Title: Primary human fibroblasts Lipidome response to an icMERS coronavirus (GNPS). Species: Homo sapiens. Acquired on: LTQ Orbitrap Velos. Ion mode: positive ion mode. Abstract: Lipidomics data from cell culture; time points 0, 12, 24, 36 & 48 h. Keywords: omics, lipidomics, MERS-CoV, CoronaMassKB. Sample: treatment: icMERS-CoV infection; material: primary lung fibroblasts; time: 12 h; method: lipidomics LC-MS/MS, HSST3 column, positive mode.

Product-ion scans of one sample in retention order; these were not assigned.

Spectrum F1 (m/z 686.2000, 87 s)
strong (>30%): 431.0858 361.0256 360.0285 359.0284 357.0670 355.0696 343.0151 341.0177 225.0426 221.0839 149.0447
medium (5-30%): 430.0898 429.0913 402.9827 400.9836 356.0688 342.0188 301.0592 299.0606 287.0045 285.0088 281.0491 239.0946 227.0388 223.0732 222.0844 167.0551 151.0411

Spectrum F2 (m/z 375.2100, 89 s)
strong (>30%): 358.2550 357.2626 314.9058
medium (5-30%): 359.1405 347.4094 346.2549 343.9333 342.1973 339.3280 333.1752 331.1398 329.3088 327.3443 303.1840 300.9036 298.2245 290.0724 287.9140 285.1193 279.2016 271.1944 269.2071 260.1674 255.2000 251.1627 243.0122 215.2578 205.0579

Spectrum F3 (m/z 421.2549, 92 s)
strong (>30%): 403.2432 377.2244 376.4191 361.1176
medium (5-30%): 404.2237 393.4394 382.8407 378.8940 378.1499 375.3101 370.1021 363.1783 362.0070 359.0253 348.7802 348.0277 343.9698 333.3913 327.2557 323.1154 276.1028 275.2689 268.1659 251.1387 199.0474 193.1047 189.1525 113.0847

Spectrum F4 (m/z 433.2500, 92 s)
strong (>30%): 98.9843
medium (5-30%): 210.9500 208.9529
weak (<5%): 320.9190 212.9477

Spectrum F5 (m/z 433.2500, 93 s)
strong (>30%): 322.9677 320.9741
medium (5-30%): 416.3079 415.1780 318.9510 211.0184 208.9984
weak (<5%): 397.2881 391.0709 389.1280 373.1525 370.0757 345.0664 324.0486 321.9856 320.0767 289.2889 275.2140 212.9461

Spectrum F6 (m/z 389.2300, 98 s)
strong (>30%): 372.1802 371.1544
medium (5-30%): 373.1584 361.1972 359.0925 354.1464 353.2622 345.1946 343.2367 342.2696 330.0167 329.1031 326.3993 315.1335 301.1756 291.1005 276.1861 270.9956 213.2294
weak (<5%): 369.7406 347.1132 285.1292 246.9732 239.1418 229.1384 215.1491 212.1650 197.1833

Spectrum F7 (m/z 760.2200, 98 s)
strong (>30%): 417.0341 415.0362 361.0258 359.0282 357.0667 355.0697 301.0590 300.0618 299.0615 281.0512 225.0428 221.0843 149.0448
medium (5-30%): 505.1027 431.0865 430.0876 429.0889 416.0358 360.0290 356.0698 343.0162 341.0173 283.0490 282.0515 239.0950 223.0805 167.0557 151.0409

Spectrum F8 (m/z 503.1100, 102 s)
strong (>30%): 485.1101 415.1352 281.0351
medium (5-30%): 486.2541 468.1917 467.3801 459.3362 455.0472 451.1232 445.2994 443.1158 373.0646 371.2616 341.1621 285.1924 221.1148
weak (<5%): 473.5266 427.0535 416.3033 411.2684 406.3894 401.2968 357.3097 323.0970 302.1855 299.0924 255.1786 219.1735

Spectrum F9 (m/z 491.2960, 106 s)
strong (>30%): 474.2633 473.2512 455.6871 433.2540 431.1786 403.2391
medium (5-30%): 461.3280 456.3525 447.9672 447.0051 438.3576 431.9205 405.1352 393.2078 361.0786 345.1648 343.2002 339.1835 337.1293 335.0956 331.3797 315.1170 309.2187 303.1837 287.2936 257.0244 250.2724 181.1052

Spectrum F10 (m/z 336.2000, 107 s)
strong (>30%): 319.2588 318.1638 301.2340
medium (5-30%): 320.1072 304.2916 300.2473 295.9425 293.1744 291.1736 275.1448 273.1444 249.2439 208.1062 205.8689 192.1189 189.2081 171.1280 169.0269 131.0857 125.1459 115.0984 102.9703 97.1128
weak (<5%): 292.1092 274.0940 248.1919 155.0985 123.1635

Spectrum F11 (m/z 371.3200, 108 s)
strong (>30%): 355.1377 353.2031 259.1956 241.1481 129.0189
medium (5-30%): 354.2210 312.0974 311.3188 283.0693 147.0586 111.0474
weak (<5%): 356.1038 343.1474 337.2769 335.2629 327.1738 313.2735 299.1526 297.1450 292.2026 284.1267 281.0397 239.0763 231.0522 227.1696 221.0172 209.1171 169.1675

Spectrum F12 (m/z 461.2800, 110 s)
strong (>30%): 452.3217 444.1002 443.2554 417.2079 403.2136 303.1935
medium (5-30%): 434.9043 430.4141 429.7297 426.2550 419.2528 416.2486 415.3619 405.2190 401.3298 400.7028 398.3304 390.2147 387.3084 377.9345 371.2694 360.9962 271.2933 264.2360 253.1374 231.1153 179.1970 137.0878

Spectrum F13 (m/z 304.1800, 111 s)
strong (>30%): 287.2112 286.2604
medium (5-30%): 269.3043 261.1045 260.2945 259.2192 244.0963 241.2736 211.0939 136.0872
weak (<5%): 289.9105 288.1443 258.2971 225.1685 197.2294 176.0656 171.0166 151.1867 129.1392 123.1606

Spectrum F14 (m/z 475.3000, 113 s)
strong (>30%): 458.3288 457.2432 415.1934
medium (5-30%): 459.2910 445.3282 443.1806 440.4326 430.2232 427.3493 419.3509 417.2560 416.0968 414.1430 413.1979 401.2873 400.2026 387.2814 386.3550 385.2827 377.1581 369.1780 357.2691 305.2741 295.0271 285.1912 272.2625 181.1542 140.0252

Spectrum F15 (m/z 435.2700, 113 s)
strong (>30%): 98.9843
medium (5-30%): 322.9163 212.9471 210.9501 208.9527
weak (<5%): 387.8938 384.2621 331.1643 195.1559 139.0788 131.0091 125.9763 106.9483 105.1073

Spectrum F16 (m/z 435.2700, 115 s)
strong (>30%): 322.9598 321.0091
medium (5-30%): 418.8185 418.1584 417.2813 393.3597 391.1855 390.3737 377.1943 375.0967 361.3105 345.3185 325.0446 324.2220 210.9799 99.0179
weak (<5%): 399.2469 380.2262 379.0893 377.9782 363.1320 350.2627 349.0985 322.0584 317.1824 312.3061 208.8400 128.9982

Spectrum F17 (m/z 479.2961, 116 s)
strong (>30%): 462.2489 461.3061 421.3896 419.2703
medium (5-30%): 470.1781 449.3693 444.4933 443.1531 435.1296 434.3153 423.2850 418.1630 417.0380 416.2588 395.4318 394.4240 391.1826 385.3688 361.2124 331.2766 325.1607 311.3090 307.2436 281.1622 235.0632 208.2536 155.0377 139.0661

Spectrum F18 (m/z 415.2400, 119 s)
strong (>30%): 397.1544 355.1244 327.1374
medium (5-30%): 399.0421 398.0432 395.1134 383.2401 379.2921 371.1593 370.3322 357.2361 356.0839 349.3233 331.0226 297.1563 291.2841 283.1626 255.2662 223.1240 209.2201 191.1020 137.1001
weak (<5%): 389.0523 362.3568 341.3419 334.2682 329.1109 275.1111

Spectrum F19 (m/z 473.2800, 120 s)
strong (>30%): 456.2184 455.1944 413.1188
medium (5-30%): 445.3957 438.4104 430.4846 429.8488 428.6755 427.1854 426.2062 417.3527 415.3002 413.8325 405.4373 401.2448 399.3217 385.1958 343.1030 341.2943 325.0730 311.3289 286.2769 283.2729 255.1725 251.1289 246.1403 197.1195 165.2029

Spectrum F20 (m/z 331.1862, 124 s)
strong (>30%): 314.2368 313.2222 271.1518 255.1488 253.0950
medium (5-30%): 320.9289 303.0687 296.2462 295.2234 293.1180 287.2074 285.2704 273.7546 261.2073 257.2010 255.9419 247.1835 243.1911 227.2592 213.7958 191.1182 169.1484 155.1455 107.1378
weak (<5%): 272.2952 269.1251 213.1225 196.1213

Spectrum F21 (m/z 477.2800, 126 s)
strong (>30%): 460.2996 459.3557
medium (5-30%): 458.5319 433.2924 419.2444 418.1092 417.2575 401.3914 389.0678 370.1728 346.2049 269.1420 198.9714 181.1182
weak (<5%): 461.0972 441.3766 420.2635 415.2121 403.2813 402.1349 380.3690 374.9707 363.3518 359.0300 286.8133 265.2297 237.1193 222.1903

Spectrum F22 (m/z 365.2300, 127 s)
strong (>30%): 347.1956 305.0836
medium (5-30%): 348.1806 329.2450 322.0943 321.0766 319.2209 307.1733 303.1019 284.2271 278.2617 277.1053 267.1886 249.1307 165.0922 147.1252
weak (<5%): 323.2253 317.1905 309.1118 306.2444 255.1519 251.3182 203.1695 153.0716 151.1725 150.0802 125.0933 123.0004

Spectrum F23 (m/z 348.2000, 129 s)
strong (>30%): 331.2498 330.2804 313.1567
medium (5-30%): 300.2688 290.2042 289.1808 285.2791 277.2120 271.0390 243.2666 230.1802 183.2084
weak (<5%): 327.1010 304.1205 302.0916 295.2957 288.0695 284.3161 273.1035 258.9815 224.1743 207.1672 195.1623 157.1598 149.0105 123.1334 115.1551 101.0968

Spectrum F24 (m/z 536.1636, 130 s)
strong (>30%): 415.0364 299.0617 281.0511 149.0448
medium (5-30%): 359.0283 344.9761 341.0178 239.0947 223.0634 221.0841 167.0554
weak (<5%): 503.1064 355.0689 326.9652 225.0428

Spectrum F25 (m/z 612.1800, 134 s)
strong (>30%): 357.0674 356.0702 355.0696
medium (5-30%): 420.9923 417.0346 402.9811 301.0587 300.0619 299.0616 287.0066 285.0094 283.0483 281.0509 241.0913 239.0946 223.0806 222.0840 221.0840 149.0448
weak (<5%): 491.0547 416.0379 415.0361 400.9853 286.0109 282.0518 240.0954 167.0551 151.0421

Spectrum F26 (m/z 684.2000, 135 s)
strong (>30%): 359.0286 355.0697 341.0179 225.0428 221.0840
medium (5-30%): 429.0893 418.9949 400.9842 299.0617 285.0098 281.0515 239.0948 223.0636 167.0554 149.0449
weak (<5%): 475.0023 415.0377 342.9958 324.9852 266.9966

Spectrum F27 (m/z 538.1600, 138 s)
strong (>30%): 417.0344 301.0587 300.0619 299.0616 283.0482 281.0511 149.0448
medium (5-30%): 505.1045 416.0359 415.0354 361.0256 359.0289 346.9738 345.9762 344.9759 343.0145 282.0513 239.0947 225.0584 223.0642 221.0839 169.0518 167.0553 151.0414 150.0437
weak (<5%): 360.0285 341.0181 328.9620

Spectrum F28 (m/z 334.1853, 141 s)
strong (>30%): 317.1729 171.1902 101.1021
medium (5-30%): 306.0814 298.8656 293.1924 289.0335 270.9918 267.2298 262.0291 257.1779 233.0954 204.2533 187.1852 169.1345 167.1631 165.0572 157.1122 153.1512 149.1275 145.9345 141.1466 131.1217 125.0884 112.9401 111.1246 99.1196 97.0665

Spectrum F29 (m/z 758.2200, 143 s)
strong (>30%): 415.0367 359.0285 355.0703 299.0618 281.0513 149.0450
medium (5-30%): 503.1061 475.0015 429.0890 344.9765 341.0179 295.1044 285.0086 239.0947 225.0428 221.0841 167.0557
weak (<5%): 223.0640 106.9134

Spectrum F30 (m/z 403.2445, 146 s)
strong (>30%): 386.1816 385.1955 283.1331
medium (5-30%): 389.2677 384.1856 368.3276 367.3161 359.0628 358.2423 346.1003 345.2716 343.2206 341.1779 332.2585 329.2366 327.2775 315.1956 311.2769 308.1956 305.0937 272.1574 271.2390 256.1355 255.1979
weak (<5%): 393.8851 376.7988 333.2566 301.2216

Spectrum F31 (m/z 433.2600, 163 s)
strong (>30%): 416.2952 415.3281 322.9439 320.9584
medium (5-30%): 424.8859 424.1224 401.3054 398.2923 397.2519 389.4280 388.2335 387.2679 377.1051 375.3484 373.2766 370.3112 369.2654 356.2614 345.1251 328.1805 319.0069 245.9481 211.0310 208.9978
weak (<5%): 379.3682 358.2249 352.3432 344.2172

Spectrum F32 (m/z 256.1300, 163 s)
strong (>30%): 256.1317 174.1492
medium (5-30%): 156.1387
weak (<5%): 196.1416

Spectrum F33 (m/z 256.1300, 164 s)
strong (>30%): 174.1337
medium (5-30%): 238.0994 196.0975 195.1316
weak (<5%): 239.0718 237.1190 192.1436

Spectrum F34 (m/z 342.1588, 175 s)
strong (>30%): 325.9840 307.1565 296.1664 286.1290 285.2772 279.1618 260.1124 194.9950 179.1069 169.0859 165.0905 162.0764 145.0495 137.0958 136.0843 135.1180 127.0400 123.1172 123.0800 116.0535 114.0551 110.1049 109.1012 101.0599 99.0437 97.1010 97.0651 95.0855

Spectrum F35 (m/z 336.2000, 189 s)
strong (>30%): 327.3505 319.2264 318.2190 278.1880 276.1168 254.0516
medium (5-30%): 304.2441 301.2096 277.2779 261.1579 255.0487 252.9358 252.1105 251.2056 249.1221 248.2393 247.0885 234.2154 223.0961 222.1445 171.9463 169.1191 141.0872 131.0067 123.1286 115.1193 101.1151 97.0741

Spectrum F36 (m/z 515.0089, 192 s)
strong (>30%): 268.9987 186.9954 104.9925

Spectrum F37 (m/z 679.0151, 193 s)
strong (>30%): 268.9984 186.9952
medium (5-30%): 104.9923

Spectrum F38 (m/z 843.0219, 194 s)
strong (>30%): 761.0598 679.0496 515.1633
medium (5-30%): 825.6036
weak (<5%): 826.7175 814.4957 785.0800 760.0347 679.7690 597.0592 573.3596 453.2282

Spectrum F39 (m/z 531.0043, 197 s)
strong (>30%): 523.0494 513.4758 487.1275 473.1419
medium (5-30%): 522.3392 514.3842 512.7155 509.5946 496.3601 494.3612 485.2325 471.4866 470.5333 457.1323 449.0850 445.2335 443.4568 442.4605 417.2650 415.1827 401.3053 399.2696 383.4106 375.3564 327.2762 313.2952 249.2054 196.1091

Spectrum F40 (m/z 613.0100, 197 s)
strong (>30%): 358.0674 357.0670 356.0705 355.0685
medium (5-30%): 560.0782 464.8820 416.0316 403.9789 302.0567 301.0592 300.0642 287.0087 286.0115 285.0092 283.0482 282.0526 281.0508 260.2574 241.0925 240.0957 239.0951 223.0807 222.0847 221.0841 154.8652 151.0422 149.0453 128.9534

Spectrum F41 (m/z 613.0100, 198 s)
strong (>30%): 358.0832 357.0642 356.0729 355.0627
medium (5-30%): 604.7163 596.2289 595.2136 580.1877 579.3455 373.0467 283.0688 221.0972
weak (<5%): 594.3467 592.8680 568.7662 553.3725 531.1054 525.2350 483.2726 425.3161 381.2603 371.2885 358.6961 282.0526 280.9887 269.0073 223.1136 222.0796

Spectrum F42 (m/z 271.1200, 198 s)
strong (>30%): 128.9535
medium (5-30%): 197.0783 140.1433 123.0415
weak (<5%): 198.1113 137.0577 132.9875 123.1169

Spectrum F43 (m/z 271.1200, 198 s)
strong (>30%): 253.1703 197.1275 137.0971
medium (5-30%): 239.2321 225.1500 198.1045 183.1306 170.9519 140.1711 128.9397 125.1103 123.0792 83.1109
weak (<5%): 235.2222 227.2197 223.2025 215.1364 213.1967 209.2079 207.2532 199.1372 189.1423 181.2011 179.0525 168.0841 157.1247 155.0982 139.1471

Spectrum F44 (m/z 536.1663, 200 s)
strong (>30%): 415.0369 299.0621 281.0515 149.0450
medium (5-30%): 359.0289 344.9766 341.0181 239.0949 223.0638 221.0844 167.0556
weak (<5%): 503.1073 326.9656 225.0432

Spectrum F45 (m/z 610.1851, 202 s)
strong (>30%): 355.0704
medium (5-30%): 418.9954 415.0370 400.9852 299.0620 285.0099 281.0515 239.0950 221.0844 167.0556 149.0451
weak (<5%): 373.0818 344.9768 266.9990 225.0428

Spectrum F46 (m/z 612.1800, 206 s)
strong (>30%): 420.9922 402.9828 357.0675 356.0697 355.0699 301.0589 299.0614 287.0065 286.0097 285.0096 239.0946 221.0841 149.0448
medium (5-30%): 401.9838 400.9827 346.9736 300.0626 283.0482 281.0514 266.9993 241.0916 240.0951 225.0430 223.0803 222.0843 167.0555 151.0412 150.0437

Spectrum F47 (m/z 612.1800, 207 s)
strong (>30%): 357.0980 356.1165 355.0879
medium (5-30%): 595.2195 579.3038 373.1409 283.0681 221.1174
weak (<5%): 491.1667 372.1436 371.2026 357.9837 282.2228 281.1101 223.1119

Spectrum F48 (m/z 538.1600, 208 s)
strong (>30%): 521.2172 505.1282
medium (5-30%): 520.2287 283.1214 281.0290
weak (<5%): 282.0477

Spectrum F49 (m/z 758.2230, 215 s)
strong (>30%): 359.0287 344.9761 299.0618 281.0512 225.0430 221.0842 149.0449
medium (5-30%): 415.0357 355.0701 341.0182 326.9667 285.0098 239.0943 223.0633 167.0553
weak (<5%): 497.8406 475.0062 418.9992 399.0001 356.1423 324.9864 266.9997 150.1210 147.0660

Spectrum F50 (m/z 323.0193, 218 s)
strong (>30%): 305.1283
medium (5-30%): 306.1095 296.2856 291.2296 287.3547 280.2827 279.1511 277.2206 266.2970 265.1284 263.1492 261.1223 239.2562 235.2391 221.2331 219.1178 217.1356 211.0443 125.0774
weak (<5%): 295.3107 264.0891 209.1286 199.1153 193.0820 177.1714 165.1566 133.0458 131.1591

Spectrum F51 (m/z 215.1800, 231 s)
strong (>30%): 197.1111 156.0961 138.1018 123.1080 97.0680 74.0590
medium (5-30%): 198.1423 187.1583 185.2355 182.1666 181.1188 179.1763 159.1244 157.0664 155.1030 121.0540 116.0968 99.1218
weak (<5%): 183.1033 170.1783 145.1844 140.1186 137.0409 126.1519 112.1342 109.1209 101.0953 100.1310
